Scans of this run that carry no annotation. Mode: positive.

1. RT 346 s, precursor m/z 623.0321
<peaks>
- mz:289.9322 | ab:642
- mz:331.9429 | ab:1233
- mz:351.9523 | ab:898
- mz:393.9642 | ab:2154
- mz:413.9716 | ab:1380
- mz:415.9663 | ab:1237
- mz:455.9841 | ab:1996
- mz:457.9784 | ab:566
- mz:475.9894 | ab:2084
- mz:477.9854 | ab:3909
- mz:540.0043 | ab:10000
- mz:541.0056 | ab:970
- mz:558.0151 | ab:3135
- mz:623.0315 | ab:8371
</peaks>

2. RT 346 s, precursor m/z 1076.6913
<peaks>
- mz:483.3380 | ab:59
- mz:685.4528 | ab:57
- mz:686.4576 | ab:69
- mz:707.4301 | ab:404
- mz:708.4349 | ab:199
- mz:832.5085 | ab:347
- mz:833.5098 | ab:108
- mz:963.6042 | ab:164
- mz:964.6046 | ab:67
- mz:1074.6716 | ab:93
- mz:1076.6908 | ab:10000
</peaks>

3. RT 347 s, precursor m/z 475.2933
<peaks>
- mz:251.0332 | ab:10000
- mz:252.0368 | ab:1210
- mz:307.0993 | ab:7344
- mz:308.1014 | ab:1858
- mz:363.1644 | ab:6045
- mz:364.1679 | ab:1956
</peaks>

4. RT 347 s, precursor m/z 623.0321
<peaks>
- mz:289.9322 | ab:713
- mz:331.9436 | ab:1072
- mz:351.9521 | ab:851
- mz:393.9642 | ab:2185
- mz:413.9710 | ab:1572
- mz:415.9666 | ab:1248
- mz:455.9822 | ab:1964
- mz:457.9787 | ab:621
- mz:475.9896 | ab:2267
- mz:477.9853 | ab:3455
- mz:540.0042 | ab:10000
- mz:541.0059 | ab:857
- mz:558.0145 | ab:3226
- mz:623.0319 | ab:8187
</peaks>

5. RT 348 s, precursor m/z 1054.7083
<peaks>
- mz:227.1601 | ab:2771
- mz:328.1770 | ab:1998
- mz:370.2513 | ab:7295
- mz:371.2563 | ab:1543
- mz:441.2654 | ab:4812
- mz:459.2758 | ab:1355
- mz:483.3387 | ab:10000
- mz:484.3422 | ab:2625
- mz:596.4251 | ab:6860
- mz:597.4291 | ab:2411
- mz:685.4510 | ab:7788
- mz:686.4542 | ab:3098
- mz:695.4955 | ab:3765
- mz:696.4996 | ab:1656
</peaks>

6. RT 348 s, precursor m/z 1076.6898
<peaks>
- mz:370.2512 | ab:76
- mz:483.3391 | ab:73
- mz:523.4724 | ab:98
- mz:707.4315 | ab:419
- mz:708.4374 | ab:168
- mz:832.5057 | ab:533
- mz:833.5098 | ab:191
- mz:834.5013 | ab:64
- mz:836.4824 | ab:173
- mz:837.4754 | ab:64
- mz:963.6015 | ab:179
- mz:964.6104 | ab:88
- mz:1074.6742 | ab:453
- mz:1076.6914 | ab:10000
</peaks>

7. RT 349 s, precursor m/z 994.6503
<peaks>
- mz:227.1600 | ab:3450
- mz:229.1026 | ab:1422
- mz:310.1910 | ab:3103
- mz:328.1793 | ab:2494
- mz:342.1928 | ab:1581
- mz:423.2790 | ab:2791
- mz:441.2739 | ab:4797
- mz:536.3647 | ab:1787
- mz:554.3729 | ab:4146
- mz:653.4493 | ab:1646
- mz:685.4500 | ab:10000
- mz:686.4537 | ab:4045
- mz:881.5637 | ab:1719
- mz:994.6491 | ab:8613
</peaks>

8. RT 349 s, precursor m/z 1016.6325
<peaks>
- mz:707.4365 | ab:93
- mz:772.4473 | ab:69
- mz:903.5438 | ab:64
- mz:1016.6327 | ab:10000
</peaks>

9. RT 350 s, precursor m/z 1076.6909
<peaks>
- mz:299.2440 | ab:356
- mz:370.2490 | ab:228
- mz:523.4671 | ab:414
- mz:524.4720 | ab:234
- mz:685.4488 | ab:253
- mz:707.4265 | ab:731
- mz:832.5046 | ab:411
- mz:833.5173 | ab:228
- mz:836.4859 | ab:560
- mz:837.4806 | ab:313
- mz:1060.5852 | ab:207
- mz:1074.6741 | ab:938
- mz:1076.6879 | ab:10000
</peaks>

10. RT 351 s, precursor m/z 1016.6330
<peaks>
- mz:707.4382 | ab:74
- mz:1016.6319 | ab:10000
</peaks>

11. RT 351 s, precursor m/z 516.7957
<peaks>
- mz:86.0696 | ab:864
- mz:284.2568 | ab:927
- mz:307.0977 | ab:1274
- mz:358.7103 | ab:3086
- mz:359.2096 | ab:1154
- mz:362.1908 | ab:1804
- mz:362.6990 | ab:1097
- mz:363.1634 | ab:1556
- mz:394.7021 | ab:3928
- mz:395.2016 | ab:2257
- mz:460.2519 | ab:6240
- mz:460.7487 | ab:1904
- mz:461.2571 | ab:1310
- mz:516.7933 | ab:10000
</peaks>

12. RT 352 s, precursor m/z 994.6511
<peaks>
- mz:199.1632 | ab:1693
- mz:201.1075 | ab:1998
- mz:227.1602 | ab:3115
- mz:229.1037 | ab:2100
- mz:310.1923 | ab:3171
- mz:328.1795 | ab:3569
- mz:423.2807 | ab:2942
- mz:441.2745 | ab:4414
- mz:536.3640 | ab:1672
- mz:554.3758 | ab:4119
- mz:653.4478 | ab:1918
- mz:685.4503 | ab:10000
- mz:686.4547 | ab:3381
- mz:994.6501 | ab:8574
</peaks>

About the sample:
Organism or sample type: Staphylococcus sp.
Instrument: impact HD
Preparation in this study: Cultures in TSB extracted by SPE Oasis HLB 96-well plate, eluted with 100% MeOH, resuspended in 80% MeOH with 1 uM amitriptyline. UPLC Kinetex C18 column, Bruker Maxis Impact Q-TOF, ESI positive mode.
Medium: TSB
Extract: SPE HLB, 100% MeOH elution
Setting: human skin isolate
Material: culture extract of skin isolate
Title: Human Skin Microbiome Isolates
